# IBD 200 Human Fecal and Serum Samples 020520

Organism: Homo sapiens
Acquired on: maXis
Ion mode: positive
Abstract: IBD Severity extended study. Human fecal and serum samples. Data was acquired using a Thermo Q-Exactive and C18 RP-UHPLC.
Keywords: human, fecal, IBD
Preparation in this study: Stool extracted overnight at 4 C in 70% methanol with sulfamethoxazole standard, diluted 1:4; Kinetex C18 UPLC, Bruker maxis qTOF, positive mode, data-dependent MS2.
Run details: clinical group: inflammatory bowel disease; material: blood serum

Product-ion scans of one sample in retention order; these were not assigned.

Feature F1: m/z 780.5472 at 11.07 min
strong [40-100%]: m/z 146.9812, 597.4793, 721.4711, 780.5426
medium [10-40%]: m/z 86.0966, 184.0726, 575.4980, 598.4829, 722.4732
weak [0-10%]: m/z 95.0846, 147.9823, 164.9935, 441.2318, 465.2368, 466.2419, 524.3070, 576.5020, 577.5031, 599.4883, 723.4799, 724.4821, 778.6070

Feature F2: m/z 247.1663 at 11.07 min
strong [40-100%]: m/z 124.0864
medium [10-40%]: m/z 107.0591, 148.0861
weak [0-10%]: m/z 78.0177, 108.0646, 125.0909

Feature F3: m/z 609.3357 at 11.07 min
strong [40-100%]: m/z 609.3347
medium [10-40%]: m/z 607.3120
weak [0-10%]: m/z 137.0577, 165.0452, 209.0763, 231.0955, 249.1162, 265.1068, 295.1501, 305.1295, 307.1807, 320.1178, 323.1494, 355.0878, 551.3203, 606.4051, 607.3961, 607.6003

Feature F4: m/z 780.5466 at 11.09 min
strong [40-100%]: m/z 146.9810, 597.4797, 721.4703, 780.5425
medium [10-40%]: m/z 86.0965, 184.0724, 575.4982, 598.4828, 722.4728
weak [0-10%]: m/z 95.0855, 147.9832, 164.9912, 239.2350, 262.2479, 465.2342, 524.3118, 576.4988, 577.5067, 599.4859, 600.4888, 723.4785, 724.4808

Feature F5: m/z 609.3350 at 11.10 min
strong [40-100%]: m/z 609.3333
medium [10-40%]: m/z 607.3183
weak [0-10%]: m/z 121.0673, 123.0420, 124.0857, 235.1235, 237.1090, 249.1149, 251.0883, 281.1426, 319.1854, 323.1467, 327.1747, 329.1572, 349.1971, 355.0646, 423.2028, 438.2185

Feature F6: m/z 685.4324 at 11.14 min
strong [40-100%]: m/z 685.4284
medium [10-40%]: m/z 184.0727
weak [0-10%]: m/z 117.9601, 123.0419, 211.0951, 235.1339, 618.3296, 682.2955, 682.3621, 683.3249, 683.5549

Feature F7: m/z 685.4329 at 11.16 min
strong [40-100%]: m/z 685.4275
weak [0-10%]: m/z 123.0394, 184.0711, 195.0654, 378.1883, 683.3211, 683.3689, 683.6215

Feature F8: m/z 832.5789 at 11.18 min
strong [40-100%]: m/z 649.5095, 773.5023, 832.5726
medium [10-40%]: m/z 86.0967, 146.9837, 184.0764, 627.5237, 647.4993, 650.5076, 774.4972, 775.5103, 780.5447, 830.5639
weak [0-10%]: m/z 489.2264, 519.2502, 597.4766, 628.5316, 651.5121, 771.4980, 774.5720, 829.6958, 830.6274

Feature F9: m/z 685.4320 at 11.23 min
strong [40-100%]: m/z 685.4282

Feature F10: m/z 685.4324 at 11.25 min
strong [40-100%]: m/z 685.4286

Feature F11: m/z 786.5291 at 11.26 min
strong [40-100%]: m/z 124.0864, 607.3838, 663.4462
medium [10-40%]: m/z 122.0958, 184.0723, 551.3210, 608.3850, 664.4470
weak [0-10%]: m/z 123.0974, 125.0898, 146.9812, 185.0768, 495.2592, 496.2617, 552.3273, 599.4866, 609.3973, 665.4528, 723.4743, 782.5504, 783.5603, 784.5611

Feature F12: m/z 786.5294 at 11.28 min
strong [40-100%]: m/z 124.0862
medium [10-40%]: m/z 122.0958, 184.0720, 495.2629, 551.3223, 607.3840, 608.3883, 663.4453, 664.4507
weak [0-10%]: m/z 123.0990, 125.0894, 146.9810, 439.1982, 496.2671, 552.3254, 553.3248, 599.4829, 609.3915, 665.4478, 723.4738, 724.4756, 782.5510

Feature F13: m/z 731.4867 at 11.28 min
strong [40-100%]: m/z 686.4298, 687.4338
medium [10-40%]: m/z 688.4405
weak [0-10%]: m/z 69.0446, 184.0708, 685.4303, 689.4410, 729.3900

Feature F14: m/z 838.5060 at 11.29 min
strong [40-100%]: m/z 173.0780, 780.5399
medium [10-40%]: m/z 184.0732, 721.4633, 781.5423, 782.5496
weak [0-10%]: m/z 146.9813, 174.0782, 597.4702, 598.4835, 651.5218, 685.4246, 686.4402, 687.4241, 722.4703, 723.4798, 775.5253, 835.5667, 838.4935

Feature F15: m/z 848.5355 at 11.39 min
strong [40-100%]: m/z 780.5438, 781.5429
medium [10-40%]: m/z 597.4761, 721.4699, 722.4734, 782.5486
weak [0-10%]: m/z 86.0962, 146.9815, 181.0762, 184.0704, 325.2072, 465.2315, 575.4922, 598.4894, 599.4999, 723.4546, 783.5413, 845.5677, 846.4295, 848.5279

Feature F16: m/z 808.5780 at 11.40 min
strong [40-100%]: m/z 184.0723
medium [10-40%]: m/z 146.9798, 749.5004
weak [0-10%]: m/z 148.9825, 185.0771, 226.9503, 603.5331, 621.4700, 623.4918, 625.5054, 626.5139, 627.5151, 745.4681, 748.4861, 750.5077, 751.4990, 780.5421, 781.5395, 804.5353, 805.5378, 806.5527

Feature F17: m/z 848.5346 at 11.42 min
strong [40-100%]: m/z 780.5394, 781.5434
medium [10-40%]: m/z 597.4765, 721.4670, 782.5557
weak [0-10%]: m/z 86.0978, 146.9803, 497.2324, 575.4922, 598.4778, 615.4894, 722.4668, 723.4700, 783.5586, 805.9830, 848.5266

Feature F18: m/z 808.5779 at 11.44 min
strong [40-100%]: m/z 184.0724
medium [10-40%]: m/z 146.9812, 749.4958, 808.5722
weak [0-10%]: m/z 86.0965, 185.0789, 237.1113, 381.1859, 390.2869, 603.5489, 621.4807, 622.4724, 623.4893, 625.5093, 626.5270, 641.4949, 642.5180, 750.5116, 780.5242, 804.5298, 805.5383, 806.5518

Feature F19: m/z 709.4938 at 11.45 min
strong [40-100%]: m/z 641.5042, 642.5085
medium [10-40%]: m/z 90.9761, 643.5055, 707.1644
weak [0-10%]: m/z 226.9537, 237.1114, 251.1232, 315.1801, 334.1974, 367.1584, 381.1877, 393.2694, 437.2329, 644.3249, 644.5126, 664.4496, 691.5817, 707.4543

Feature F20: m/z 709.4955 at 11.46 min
strong [40-100%]: m/z 641.5032, 642.5058
medium [10-40%]: m/z 643.5165
weak [0-10%]: m/z 90.9755, 123.0381, 193.0840, 207.1003, 311.1373, 349.1601, 363.1540, 397.1747, 509.2080, 644.5206, 645.5321, 707.1705, 707.4550

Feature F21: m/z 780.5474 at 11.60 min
strong [40-100%]: m/z 146.9805, 597.4775, 721.4678, 780.5404
medium [10-40%]: m/z 575.4972, 598.4799, 722.4717
weak [0-10%]: m/z 86.0963, 147.9840, 164.9915, 184.0729, 263.2333, 441.2337, 465.2285, 502.3264, 524.3018, 576.4988, 577.5046, 599.4880, 600.4890, 723.4706, 724.4742

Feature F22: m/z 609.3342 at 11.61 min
strong [40-100%]: m/z 609.3335
weak [0-10%]: m/z 123.0425, 181.0799, 197.0806, 226.9504, 233.1140, 236.1342, 293.1424, 295.1423, 311.1496, 395.1621, 551.2750, 605.4225, 607.3220

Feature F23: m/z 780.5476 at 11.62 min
strong [40-100%]: m/z 146.9807, 597.4775, 721.4669, 780.5401
medium [10-40%]: m/z 86.0961, 575.4954, 598.4791, 722.4707
weak [0-10%]: m/z 147.9842, 164.9905, 184.0735, 226.9481, 415.2079, 441.2354, 465.2322, 524.2971, 576.5029, 577.5001, 599.4839, 600.4876, 723.4734, 724.4757

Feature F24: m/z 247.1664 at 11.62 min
strong [40-100%]: m/z 124.0861
medium [10-40%]: m/z 107.0605, 148.0843
weak [0-10%]: m/z 123.0790, 149.0906

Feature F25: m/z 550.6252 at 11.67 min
strong [40-100%]: m/z 550.6221
weak [0-10%]: m/z 132.9858, 137.0570, 158.9613, 179.1025, 223.0935, 237.1028, 251.1194, 253.0674, 267.1213, 298.3396, 309.1321, 481.2563, 491.2993, 547.3160, 547.3857

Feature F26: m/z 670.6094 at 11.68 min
strong [40-100%]: m/z 670.6050
medium [10-40%]: m/z 237.1095, 309.1251
weak [0-10%]: m/z 123.0379, 125.0240, 177.0897, 269.1324, 323.1466, 338.3410, 349.1593, 355.1845, 415.2419, 630.9749, 667.5440, 668.3484, 668.5436

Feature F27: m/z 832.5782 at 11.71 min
strong [40-100%]: m/z 649.5061, 832.5738
medium [10-40%]: m/z 146.9814, 627.5304, 650.5153, 773.5000, 774.5090, 775.5013
weak [0-10%]: m/z 86.0972, 121.1065, 125.1403, 173.0756, 341.3043, 557.2834, 597.4794, 628.5158, 647.5022, 651.5189, 771.4781, 780.5438, 830.5568

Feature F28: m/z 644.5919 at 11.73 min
strong [40-100%]: m/z 264.2652, 644.5864
medium [10-40%]: m/z 252.2665, 282.2771, 641.5598, 642.3406
weak [0-10%]: m/z 121.0635, 123.0414, 137.0572, 193.0839, 325.1153, 335.1738, 419.3159, 455.2250, 641.4646, 642.5851

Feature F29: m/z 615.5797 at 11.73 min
strong [40-100%]: m/z 615.5716
medium [10-40%]: m/z 613.3275, 613.5449
weak [0-10%]: m/z 123.0405, 191.0719, 192.1329, 221.1106, 329.1587, 367.1625, 573.4943

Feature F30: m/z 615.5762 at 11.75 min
strong [40-100%]: m/z 615.5712
medium [10-40%]: m/z 613.3300
weak [0-10%]: m/z 123.0416, 137.0537, 197.0729, 237.1002, 253.1361, 307.1495, 311.1513, 312.1464, 329.1510, 353.1586, 381.1899, 399.2378, 536.9759, 612.3124, 613.4117, 613.4680, 613.5042

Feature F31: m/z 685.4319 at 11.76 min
strong [40-100%]: m/z 685.4229
weak [0-10%]: m/z 123.0404, 131.0710, 193.0848, 209.0780, 235.1354, 251.1256, 253.1038, 279.1157, 321.1612, 369.1868, 395.2041, 616.9937, 682.3604, 683.2565, 683.3038

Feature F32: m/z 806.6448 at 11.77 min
strong [40-100%]: m/z 184.0713, 806.6353
medium [10-40%]: m/z 146.9799, 621.4769, 625.5078, 749.5020, 804.5346
weak [0-10%]: m/z 185.0714, 264.2695, 407.2543, 409.1778, 622.5016, 671.6127, 672.6136, 723.5483, 745.4606, 750.4999, 751.5128, 781.5512

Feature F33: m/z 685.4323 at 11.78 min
strong [40-100%]: m/z 685.4246
weak [0-10%]: m/z 123.0381, 137.0548, 148.9832, 149.0400, 151.0804, 181.0771, 193.0811, 233.0381, 251.1246, 281.1366, 312.1472, 318.1429, 333.1646, 339.1859, 349.1582, 427.1931, 435.1990, 471.1795, 682.5986, 683.3516, 683.6221

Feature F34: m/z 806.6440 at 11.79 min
strong [40-100%]: m/z 184.0717, 806.6353
medium [10-40%]: m/z 672.6143
weak [0-10%]: m/z 86.0959, 146.9818, 197.0748, 264.2721, 267.2745, 569.2830, 603.5223, 621.4883, 622.4697, 625.5108, 626.5042, 670.6042, 671.6100, 673.6148, 745.4747, 747.4844, 749.5005, 750.5013, 804.5406

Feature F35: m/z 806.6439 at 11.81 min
strong [40-100%]: m/z 184.0719, 806.6368
medium [10-40%]: m/z 146.9823, 625.5042, 672.6134, 749.4977, 750.5007, 804.5364
weak [0-10%]: m/z 185.0739, 209.0514, 264.2615, 435.1959, 597.4691, 603.5219, 621.4744, 622.4714, 626.5216, 670.6048, 673.6110, 745.4593, 747.4810, 780.5328

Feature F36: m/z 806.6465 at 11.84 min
strong [40-100%]: m/z 184.0716
medium [10-40%]: m/z 625.5052, 672.6133, 673.6162, 749.4921, 804.5383
weak [0-10%]: m/z 86.0971, 133.0858, 146.9833, 185.0758, 226.9453, 603.5358, 621.4780, 622.4748, 623.4747, 670.5931, 671.6127, 745.4652, 746.4705, 747.4705, 750.5073, 780.5374

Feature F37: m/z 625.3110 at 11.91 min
strong [40-100%]: m/z 622.0188
medium [10-40%]: m/z 539.9948, 623.0242
weak [0-10%]: m/z 123.0424, 209.0778, 273.1357, 285.9460, 290.0254, 290.9303, 292.9211, 295.1443, 323.1428, 356.9875, 365.1937, 393.9637, 455.9859, 475.9933, 477.9706, 540.9984, 558.0096, 580.9828, 623.2958

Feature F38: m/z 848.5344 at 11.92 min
strong [40-100%]: m/z 780.5406, 781.5436
medium [10-40%]: m/z 597.4756, 721.4699, 722.4694, 782.5513
weak [0-10%]: m/z 123.0455, 146.9811, 409.1732, 575.4988, 598.4780, 599.4769, 723.4651, 780.4359, 783.5502, 845.3937

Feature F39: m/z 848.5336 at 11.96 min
strong [40-100%]: m/z 780.5370, 781.5438
medium [10-40%]: m/z 721.4676, 722.4731, 782.5460
weak [0-10%]: m/z 86.0962, 146.9803, 181.0822, 205.0809, 347.4065, 465.2313, 524.2975, 575.5006, 576.5060, 597.4781, 598.4832, 723.4711, 780.4243, 781.4673, 783.5480, 848.5210

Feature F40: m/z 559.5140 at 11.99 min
strong [40-100%]: m/z 559.5100
weak [0-10%]: m/z 90.9776, 123.0409, 158.9627, 181.0811, 197.0809, 221.1478, 254.1032, 519.2559, 557.2891, 557.4064

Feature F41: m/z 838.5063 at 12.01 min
strong [40-100%]: m/z 780.5416
medium [10-40%]: m/z 146.9798, 184.0722, 598.4832, 651.5140, 721.4698, 781.5462, 782.5524, 834.5831, 835.5800
weak [0-10%]: m/z 173.0719, 311.1458, 425.2080, 453.1971, 575.4872, 597.4849, 722.4752, 723.4675, 775.5051, 783.5526, 836.5009, 836.6419

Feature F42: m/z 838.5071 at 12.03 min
strong [40-100%]: m/z 780.5406
medium [10-40%]: m/z 184.0704, 598.4836, 721.4710, 722.4717, 781.5477, 782.5500, 834.5860, 838.5020
weak [0-10%]: m/z 86.0963, 146.9801, 278.1293, 597.4688, 650.5162, 651.5183, 723.4654, 775.5066, 776.5121, 834.4727, 835.5770, 836.5898, 836.6432

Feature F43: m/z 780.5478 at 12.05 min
strong [40-100%]: m/z 146.9809, 597.4787, 721.4686, 780.5415
medium [10-40%]: m/z 86.0959, 184.0719, 575.4968, 598.4822, 722.4709
weak [0-10%]: m/z 239.2342, 263.2403, 465.2318, 466.2355, 478.3221, 524.3027, 576.5002, 577.5052, 597.4021, 599.4857, 600.4927, 723.4771, 724.4868

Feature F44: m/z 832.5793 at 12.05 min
strong [40-100%]: m/z 649.5104, 773.4988, 832.5703
medium [10-40%]: m/z 146.9807, 627.5258, 650.5122, 774.5026, 775.5014, 830.5505
weak [0-10%]: m/z 86.0955, 184.0715, 489.2256, 597.4766, 628.5374, 647.4951, 648.4866, 651.5182, 721.4662, 771.4826, 772.4849, 776.5032, 780.5402

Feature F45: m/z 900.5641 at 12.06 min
strong [40-100%]: m/z 780.5405, 832.5746
medium [10-40%]: m/z 721.4711, 773.4977, 781.5440, 833.5728, 834.5746
weak [0-10%]: m/z 146.9804, 253.1417, 491.2274, 598.4762, 649.4990, 774.5034, 782.5364, 830.5631, 849.5380, 896.7139, 898.5333

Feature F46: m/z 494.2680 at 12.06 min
strong [40-100%]: m/z 494.2623
weak [0-10%]: m/z 237.1064, 251.0843, 267.1156, 295.1503, 363.1690, 367.1812, 379.1776, 448.3103, 453.3386, 491.1642, 491.2849, 492.2330, 492.2852

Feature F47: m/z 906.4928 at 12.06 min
strong [40-100%]: m/z 780.5382, 781.5441
medium [10-40%]: m/z 721.4738, 722.4769, 782.5449
weak [0-10%]: m/z 597.4752, 598.4803, 723.4655, 773.4991, 781.4404, 783.5477, 833.5795, 834.5757, 838.4911, 838.5380, 839.4944

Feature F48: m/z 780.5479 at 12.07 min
strong [40-100%]: m/z 146.9807, 597.4784, 721.4677, 780.5410
medium [10-40%]: m/z 86.0963, 184.0720, 575.4973, 576.5005, 598.4814, 722.4715
weak [0-10%]: m/z 147.9847, 164.9901, 239.2341, 263.2362, 441.2345, 465.2328, 524.3022, 577.5047, 599.4851, 600.4889, 723.4751, 724.4809

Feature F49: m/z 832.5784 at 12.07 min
strong [40-100%]: m/z 649.5082, 773.4964, 832.5719
medium [10-40%]: m/z 146.9813, 184.0708, 650.5100, 774.4993
weak [0-10%]: m/z 86.0956, 489.2350, 597.4938, 627.5338, 628.5390, 647.4802, 648.5005, 650.5801, 651.5177, 771.4958, 772.4806, 775.5076, 776.5081, 780.5419, 830.5563

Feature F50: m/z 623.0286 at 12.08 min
strong [40-100%]: m/z 539.9990, 623.0278
medium [10-40%]: m/z 393.9662, 415.9635, 455.9810, 477.9803, 558.0086
weak [0-10%]: m/z 113.0763, 290.9234, 331.9500, 413.9880, 475.9843, 478.9795, 496.0030, 540.9966, 619.8535, 621.3245, 621.4138

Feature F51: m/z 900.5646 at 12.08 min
strong [40-100%]: m/z 780.5414, 781.5457, 832.5735, 833.5738
medium [10-40%]: m/z 597.4779, 649.5082, 650.5020, 721.4708, 773.4967, 774.5005, 782.5448, 834.5873
weak [0-10%]: m/z 324.9920, 722.4720, 771.4811, 830.5323, 833.6412, 835.5944, 838.5189, 857.6741, 897.4675, 900.5638

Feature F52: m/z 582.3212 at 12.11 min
strong [40-100%]: m/z 582.3135
weak [0-10%]: m/z 277.0647, 323.1032, 579.2974, 579.6561, 580.3073

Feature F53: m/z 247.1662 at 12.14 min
strong [40-100%]: m/z 124.0866
medium [10-40%]: m/z 107.0600, 148.0861
weak [0-10%]: m/z 66.0347, 83.0609, 125.0891, 149.0877, 165.1143

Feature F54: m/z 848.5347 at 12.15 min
strong [40-100%]: m/z 780.5434, 781.5471
medium [10-40%]: m/z 597.4799, 721.4713, 722.4734, 782.5519
weak [0-10%]: m/z 86.0967, 146.9812, 575.4964, 576.5017, 598.4843, 599.4880, 711.5280, 723.4786, 783.5510, 848.5308

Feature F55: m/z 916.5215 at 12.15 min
strong [40-100%]: m/z 780.5446, 781.5475
medium [10-40%]: m/z 721.4700, 782.5518
weak [0-10%]: m/z 86.0969, 146.9811, 158.9635, 283.0188, 430.9109, 566.8792, 575.4941, 597.4796, 598.4858, 711.5309, 722.4772, 723.4759, 783.5571, 784.5552, 832.5673, 848.5344, 849.5316, 913.0127

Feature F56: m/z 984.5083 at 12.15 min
strong [40-100%]: m/z 780.5450, 781.5483
medium [10-40%]: m/z 782.5516, 848.5342
weak [0-10%]: m/z 226.9503, 362.9269, 430.9074, 597.4800, 711.5348, 721.4672, 722.4714, 723.4786, 783.5561, 849.5302, 850.5417

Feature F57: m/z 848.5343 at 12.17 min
strong [40-100%]: m/z 780.5502, 781.5522
medium [10-40%]: m/z 597.4857, 721.4774, 722.4802, 782.5582
weak [0-10%]: m/z 86.0976, 146.9823, 184.0746, 226.9511, 575.5038, 598.4896, 599.4916, 711.5412, 723.4918, 780.4318, 783.5568, 784.5628, 848.5381

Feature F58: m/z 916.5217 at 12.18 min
strong [40-100%]: m/z 780.5497, 781.5536
medium [10-40%]: m/z 597.4857, 721.4763, 782.5598
weak [0-10%]: m/z 86.0972, 146.9828, 226.9540, 325.0007, 575.5035, 598.4882, 599.4888, 711.5375, 722.4823, 723.4892, 783.5667, 848.5356, 849.5435, 850.5522, 916.5350

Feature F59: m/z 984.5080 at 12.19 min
strong [40-100%]: m/z 780.5508, 781.5527
medium [10-40%]: m/z 721.4790, 832.5893, 848.5392
weak [0-10%]: m/z 226.9516, 722.4814, 782.5666, 783.5563, 833.5906, 838.5167, 840.5015, 849.5477, 850.5311

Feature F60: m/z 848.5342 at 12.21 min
strong [40-100%]: m/z 502.3317
medium [10-40%]: m/z 275.9715, 478.3317, 479.3330, 503.3377, 576.5084, 592.2228, 593.2245, 594.2217, 780.5568, 781.5566
weak [0-10%]: m/z 184.0756, 273.9692, 443.2574, 504.3425, 558.2574, 575.4998, 591.2408, 721.4710, 782.5522, 832.5721, 845.5417

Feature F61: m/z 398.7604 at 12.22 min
strong [40-100%]: m/z 319.1951, 337.2057
medium [10-40%]: m/z 163.0155, 320.1985, 338.2086
weak [0-10%]: m/z 86.0978, 115.9615, 117.9599, 125.0002, 162.9471, 166.0639, 181.0277, 295.1961, 313.2048, 314.2106, 321.2080, 323.1875, 324.1889, 331.2170, 339.2159, 341.1952, 355.2193

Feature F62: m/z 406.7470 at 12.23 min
strong [40-100%]: m/z 335.1676
medium [10-40%]: m/z 86.0975, 124.9998, 163.0170, 184.0746, 333.1551, 334.1694, 336.1696, 337.1744
weak [0-10%]: m/z 170.9942, 181.0278, 185.0123, 186.9810, 189.0073, 199.0016, 225.0439, 237.0587, 311.1660, 338.1703, 347.1866, 351.1637, 353.1776

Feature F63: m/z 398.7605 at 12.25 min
strong [40-100%]: m/z 319.1954, 337.2060
medium [10-40%]: m/z 86.0975, 163.0171, 295.1955, 313.2039, 320.1990, 338.2096
weak [0-10%]: m/z 115.9604, 125.0006, 162.9484, 180.9570, 181.0258, 184.0749, 188.9189, 214.9193, 296.1955, 321.2054, 331.2181, 332.2170, 339.2145, 355.2147

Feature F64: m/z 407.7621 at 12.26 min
strong [40-100%]: m/z 214.9207, 335.1673
medium [10-40%]: m/z 86.0977, 110.0735, 162.9214, 163.0156, 181.0231, 184.0762, 188.9153, 192.9105, 230.8868, 237.0602, 250.9424, 295.1928, 311.1628, 333.1588, 334.1491, 336.1685, 337.2097, 343.1953, 351.1603, 361.2000

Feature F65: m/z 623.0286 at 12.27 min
strong [40-100%]: m/z 540.0060, 623.0306
medium [10-40%]: m/z 393.9700, 415.9781, 455.9915, 475.9930, 477.9913, 541.0057, 558.0140
weak [0-10%]: m/z 214.9173, 269.9367, 289.9400, 290.9319, 331.9532, 351.9577, 353.9507, 413.9765, 457.9853, 478.9824, 559.0187
